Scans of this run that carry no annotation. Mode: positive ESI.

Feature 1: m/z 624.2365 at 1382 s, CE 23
65.8988 (59), 221.0843 (78), 233.1575 (65), 295.1029 (100), 369.1248 (76)

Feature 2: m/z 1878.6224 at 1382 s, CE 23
158.3571 (93), 199.6666 (93), 250.4506 (83), 520.0121 (87), 541.0911 (97), 1151.7863 (100)

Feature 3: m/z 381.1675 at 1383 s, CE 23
50.6628 (7), 57.6322 (6), 61.0140 (7), 83.3400 (7), 113.6346 (5), 121.2994 (6), 240.6023 (6), 381.1671 (100)

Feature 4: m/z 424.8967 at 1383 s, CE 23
60.0809 (100), 94.0119 (97), 167.2156 (92), 304.6707 (100), 310.0916 (99)

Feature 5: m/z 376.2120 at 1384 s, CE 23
50.1456 (88), 54.5486 (75), 70.5422 (79), 75.5653 (77), 78.7982 (81), 108.6826 (89), 326.9408 (100)

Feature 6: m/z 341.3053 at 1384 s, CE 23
52.9847 (26), 162.0007 (26), 173.0961 (42), 176.0729 (29), 306.9991 (29), 341.3056 (100)

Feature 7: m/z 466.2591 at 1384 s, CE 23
163.8846 (99), 207.8130 (100), 223.2110 (97), 293.8508 (99)

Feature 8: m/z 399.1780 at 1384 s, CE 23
65.9931 (2), 67.8874 (2), 118.0559 (2), 127.1259 (2), 131.0410 (2), 293.9968 (2), 320.6832 (2), 399.1779 (100)

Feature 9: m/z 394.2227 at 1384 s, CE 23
53.8978 (59), 89.0928 (57), 202.0657 (100), 204.8298 (56), 214.0100 (54)

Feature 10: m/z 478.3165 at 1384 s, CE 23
55.9817 (97), 86.0801 (93), 104.9857 (94), 179.1273 (98), 374.3804 (100), 476.1209 (93)

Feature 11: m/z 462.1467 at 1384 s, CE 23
129.8993 (45), 202.0657 (100), 220.0790 (50), 289.8677 (56), 448.7850 (55)

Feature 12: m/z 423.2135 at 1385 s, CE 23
57.9432 (7), 77.0062 (7), 106.0030 (7), 242.1222 (6), 423.2136 (100)

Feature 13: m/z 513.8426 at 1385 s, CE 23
153.9895 (89), 198.0626 (89), 345.6757 (85), 391.0461 (100), 475.3793 (96)

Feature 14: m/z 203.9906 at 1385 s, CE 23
110.0079 (18), 203.9908 (100)

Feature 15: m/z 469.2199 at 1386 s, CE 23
51.0770 (22), 183.7789 (24), 200.1159 (26), 267.9156 (25), 469.2195 (100)

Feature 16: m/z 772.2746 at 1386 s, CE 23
89.9971 (69), 107.9669 (82), 182.8496 (71), 184.0732 (100), 200.8293 (64), 217.1889 (68), 440.2945 (69), 512.4763 (75), 713.2322 (67)

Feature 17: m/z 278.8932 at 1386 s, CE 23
50.0468 (91), 51.0416 (100), 186.8237 (88), 202.9856 (95)

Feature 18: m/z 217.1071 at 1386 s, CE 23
55.0765 (15), 59.0518 (21), 114.0138 (18), 155.0700 (23), 207.9450 (19), 217.1068 (100)

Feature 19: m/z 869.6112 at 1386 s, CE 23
91.9563 (22), 117.0786 (24), 124.8784 (27), 152.0166 (25), 202.0657 (42), 206.7883 (24), 224.7509 (25), 250.8608 (24), 259.7341 (27), 300.6810 (25), 408.6584 (24), 414.6964 (29), 449.9370 (28), 463.7314 (25), 653.5427 (24), 708.5422 (100), 869.6038 (50)

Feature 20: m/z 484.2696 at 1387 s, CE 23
65.9043 (39), 116.0105 (40), 167.8431 (36), 202.9773 (36), 271.9395 (35), 271.9614 (39), 484.2763 (100)

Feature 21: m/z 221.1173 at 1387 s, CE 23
49.9416 (6), 61.0047 (7), 64.0641 (7), 90.9767 (28), 149.8902 (8), 188.9190 (7), 207.8368 (6), 221.1171 (100)

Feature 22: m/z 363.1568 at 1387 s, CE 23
202.0658 (19), 202.0889 (26), 233.0546 (19), 237.9860 (16), 249.8684 (18), 278.8260 (17), 287.3319 (15), 294.8778 (32), 333.6817 (15), 363.1567 (100)

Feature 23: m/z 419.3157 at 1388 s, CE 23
51.6246 (89), 65.2327 (92), 115.8637 (100), 122.6011 (93), 196.5907 (96), 236.1398 (93)

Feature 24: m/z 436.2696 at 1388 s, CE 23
81.1034 (97), 123.0638 (84), 181.9985 (91), 204.8357 (100), 289.7882 (98)

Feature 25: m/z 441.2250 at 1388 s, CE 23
65.0588 (3), 76.9716 (3), 80.8681 (5), 98.8965 (4), 104.9536 (4), 254.3055 (4), 441.2243 (100)

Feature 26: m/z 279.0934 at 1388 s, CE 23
108.9890 (40), 109.8470 (38), 121.9008 (38), 167.9055 (42), 279.0938 (100)

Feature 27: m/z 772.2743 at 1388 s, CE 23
120.8540 (58), 127.0668 (63), 139.9737 (60), 202.0888 (100)

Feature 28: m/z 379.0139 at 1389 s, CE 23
66.8116 (55), 68.1345 (49), 68.4997 (51), 72.3951 (53), 77.1191 (54), 99.6768 (51), 100.3874 (50), 117.1121 (49), 117.8330 (46), 202.0889 (100), 214.7220 (48), 265.3842 (56), 291.9804 (61), 369.5518 (54)

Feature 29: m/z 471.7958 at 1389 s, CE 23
82.9177 (90), 86.0691 (80), 147.1053 (83), 162.0785 (97), 240.8654 (91), 270.1187 (100), 423.8740 (91)

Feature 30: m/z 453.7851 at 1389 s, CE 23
79.0641 (78), 124.1278 (83), 131.9758 (93), 329.0699 (97), 344.6672 (85), 391.6657 (86), 395.0691 (81), 408.7877 (100)

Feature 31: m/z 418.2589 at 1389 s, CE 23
123.0425 (85), 147.1538 (88), 148.9908 (89), 173.1200 (77), 319.3090 (84), 354.0121 (100), 355.9761 (95), 412.3137 (86)

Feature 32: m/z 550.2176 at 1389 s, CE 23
161.1636 (60), 172.0490 (56), 202.0655 (100), 208.1480 (56), 275.3332 (59), 466.6794 (57), 510.3317 (56), 517.9971 (63)

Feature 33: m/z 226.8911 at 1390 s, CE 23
55.9957 (48), 56.0472 (49), 226.8920 (100)

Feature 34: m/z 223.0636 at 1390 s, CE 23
50.9204 (17), 56.9121 (19), 109.8909 (20), 180.1477 (18), 223.0642 (100)

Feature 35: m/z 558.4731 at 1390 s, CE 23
95.7878 (85), 97.2561 (80), 106.5452 (96), 124.5264 (99), 148.3813 (91), 148.6464 (90), 191.4365 (85), 306.4251 (92), 309.4452 (87), 467.8487 (100)

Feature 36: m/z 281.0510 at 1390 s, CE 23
64.9199 (68), 64.9997 (75), 96.9285 (75), 255.0757 (63), 281.0511 (100)

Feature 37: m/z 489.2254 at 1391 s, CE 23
82.0975 (5), 86.9872 (6), 170.8905 (6), 191.0033 (6), 221.7446 (6), 254.0246 (6), 400.9840 (9), 489.2245 (100)

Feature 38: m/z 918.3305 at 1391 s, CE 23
346.7294 (86), 425.8922 (82), 503.5418 (73), 622.1188 (100), 807.5840 (78), 846.9647 (87)

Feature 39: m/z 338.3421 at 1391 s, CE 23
58.0158 (23), 139.9091 (23), 186.8062 (24), 203.0034 (21), 338.3418 (100)

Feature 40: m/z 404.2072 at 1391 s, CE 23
60.0349 (99), 348.1820 (91), 369.3319 (100), 380.0632 (99)

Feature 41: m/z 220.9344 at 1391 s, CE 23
54.9522 (23), 62.0738 (20), 78.0184 (23), 90.9766 (100), 110.0201 (21), 136.9152 (25)

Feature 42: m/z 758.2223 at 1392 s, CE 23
149.0451 (10), 167.0559 (10), 184.0736 (15), 202.0888 (7), 221.0846 (11), 225.0435 (9), 239.0941 (24), 281.0511 (28), 295.1042 (10), 299.0616 (100), 341.0186 (11), 355.0702 (37), 359.0281 (34), 415.0365 (31), 429.0885 (45), 503.1071 (60), 643.8993 (4), 758.2231 (7)

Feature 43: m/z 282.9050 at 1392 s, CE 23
57.0734 (92), 78.0103 (80), 81.0523 (96), 88.9782 (88), 119.9765 (85), 121.8678 (85), 162.9079 (100), 196.9663 (85), 230.9120 (88), 257.1147 (98)

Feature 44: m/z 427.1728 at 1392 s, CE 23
91.7793 (11), 202.0657 (21), 384.1676 (11), 427.1728 (100)

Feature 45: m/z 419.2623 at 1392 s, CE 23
51.0211 (97), 53.7849 (85), 56.7871 (96), 64.4079 (79), 70.5656 (91), 80.9058 (79), 144.7470 (100), 159.9602 (85)

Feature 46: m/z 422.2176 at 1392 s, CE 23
88.1085 (83), 101.0554 (80), 124.9657 (90), 140.0532 (89), 205.9096 (100)

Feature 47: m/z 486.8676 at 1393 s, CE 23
62.9158 (83), 142.1542 (89), 150.8660 (100), 437.3760 (89), 478.4886 (96)

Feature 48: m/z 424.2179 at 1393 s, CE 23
62.3859 (29), 105.4636 (32), 115.5769 (28), 123.5113 (35), 269.1657 (32), 356.8483 (42), 424.2164 (100)

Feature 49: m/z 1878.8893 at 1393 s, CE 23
181.9714 (63), 186.0034 (56), 197.4170 (71), 202.0889 (100), 233.3014 (61), 241.5539 (72), 332.3348 (62), 1442.2271 (76)

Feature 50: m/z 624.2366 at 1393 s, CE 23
150.1459 (100), 175.9959 (93), 265.8875 (90), 352.0288 (97), 613.8599 (98)

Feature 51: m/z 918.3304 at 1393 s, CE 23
259.3136 (90), 286.4981 (78), 307.9060 (79), 345.5708 (82), 670.6700 (100)

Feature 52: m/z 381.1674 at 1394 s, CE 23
57.0283 (6), 111.8593 (5), 220.0536 (5), 233.0451 (6), 381.1674 (100)

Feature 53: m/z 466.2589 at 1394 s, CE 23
50.0385 (91), 54.9509 (86), 102.9447 (95), 136.8544 (93), 139.0187 (97), 208.1539 (100)

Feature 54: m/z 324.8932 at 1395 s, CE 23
55.9923 (89), 64.9389 (77), 64.9775 (99), 113.0255 (89), 124.1385 (82), 148.8588 (86), 281.1743 (100), 295.0884 (80), 297.0926 (84), 320.0019 (91)

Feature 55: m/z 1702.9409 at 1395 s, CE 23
180.7051 (73), 201.1806 (83), 260.1520 (98), 269.6707 (97), 315.1617 (100), 625.2812 (98), 920.1293 (90)

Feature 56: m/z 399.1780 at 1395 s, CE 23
263.9594 (2), 304.6843 (2), 347.7850 (2), 375.1689 (2), 399.1777 (100)

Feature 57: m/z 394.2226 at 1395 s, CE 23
70.9139 (86), 88.9780 (100), 117.9221 (97), 146.0357 (77), 157.0017 (86), 284.7948 (98), 391.4030 (83)

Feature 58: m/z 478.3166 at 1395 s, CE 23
71.0654 (99), 130.9588 (91), 148.8807 (81), 159.9397 (93), 177.8461 (79), 473.7249 (100)

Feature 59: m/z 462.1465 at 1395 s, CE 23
93.9244 (76), 94.1012 (81), 100.9645 (95), 150.8387 (91), 224.9460 (95), 351.3047 (100)

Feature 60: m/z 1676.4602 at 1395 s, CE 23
158.1607 (69), 181.6334 (81), 367.7873 (78), 418.6782 (80), 861.2329 (72), 1450.6901 (100)

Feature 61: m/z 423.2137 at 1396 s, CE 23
50.0795 (8), 54.0806 (10), 75.0098 (10), 112.9064 (8), 221.8837 (8), 363.7931 (10), 423.2142 (100)

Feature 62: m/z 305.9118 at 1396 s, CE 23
52.1700 (98), 53.6717 (82), 55.7803 (78), 62.5811 (100), 73.5153 (82), 75.5763 (86), 82.5058 (72), 86.8581 (77), 99.2533 (94), 100.3077 (86), 103.4893 (76), 139.6677 (81), 160.3009 (72), 247.8370 (82)

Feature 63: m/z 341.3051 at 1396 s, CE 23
173.0965 (27), 211.9939 (33), 273.1088 (30), 305.8678 (31), 341.3048 (100)

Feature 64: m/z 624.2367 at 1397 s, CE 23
137.8285 (100), 193.9737 (86), 248.9184 (86), 255.2105 (98), 345.6684 (89), 552.7354 (99)

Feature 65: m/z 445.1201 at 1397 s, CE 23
157.0376 (69), 285.1091 (62), 287.1627 (63), 338.6921 (59), 359.0286 (100), 429.0878 (65)

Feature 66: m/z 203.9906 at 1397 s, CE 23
79.9917 (21), 87.9818 (29), 88.9783 (25), 203.9908 (100)

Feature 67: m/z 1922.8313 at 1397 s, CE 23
178.6874 (60), 202.0890 (100), 215.5968 (58), 1044.5416 (61), 1109.8735 (73), 1267.2335 (57)

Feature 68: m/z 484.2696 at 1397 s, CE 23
56.9102 (36), 57.0018 (31), 58.0186 (33), 68.9369 (37), 92.9532 (38), 145.9623 (36), 151.9177 (39), 175.1864 (35), 187.2359 (36), 189.7934 (37), 322.2069 (41), 361.8258 (40), 456.8950 (40), 484.2746 (100)

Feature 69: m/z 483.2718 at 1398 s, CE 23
118.1361 (14), 179.2309 (14), 240.8235 (17), 483.2723 (100)

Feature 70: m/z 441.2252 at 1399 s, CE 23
57.9779 (4), 74.0438 (5), 92.8711 (4), 215.9817 (3), 251.0751 (4), 376.2442 (4), 441.2243 (100)

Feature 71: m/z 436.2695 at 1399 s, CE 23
68.0832 (78), 106.8989 (84), 164.9209 (100), 263.9972 (94), 303.3063 (85), 403.7184 (98)

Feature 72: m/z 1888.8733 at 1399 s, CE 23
165.5725 (89), 169.6789 (94), 184.4547 (88), 240.7478 (86), 320.9763 (82), 511.8393 (88), 856.2465 (94), 1061.9271 (100), 1446.6786 (87)

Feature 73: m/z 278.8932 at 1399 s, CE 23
102.9825 (100), 188.1182 (97)

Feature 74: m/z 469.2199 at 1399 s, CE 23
62.9650 (28), 300.8074 (27), 366.9926 (29), 469.2202 (100)

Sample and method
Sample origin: Homo sapiens
Instrument: Thermo Orbitrap Exploris 240
Preparation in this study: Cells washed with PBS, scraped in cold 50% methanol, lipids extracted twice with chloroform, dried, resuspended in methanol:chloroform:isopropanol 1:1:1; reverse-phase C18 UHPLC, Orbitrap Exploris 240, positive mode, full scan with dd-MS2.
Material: cultured fibroblast cells
Treatment: HCMV infection (TB40/E-GFP)
Strain: HFF-hTERT fibroblasts
Time: 72 hours post infection
Run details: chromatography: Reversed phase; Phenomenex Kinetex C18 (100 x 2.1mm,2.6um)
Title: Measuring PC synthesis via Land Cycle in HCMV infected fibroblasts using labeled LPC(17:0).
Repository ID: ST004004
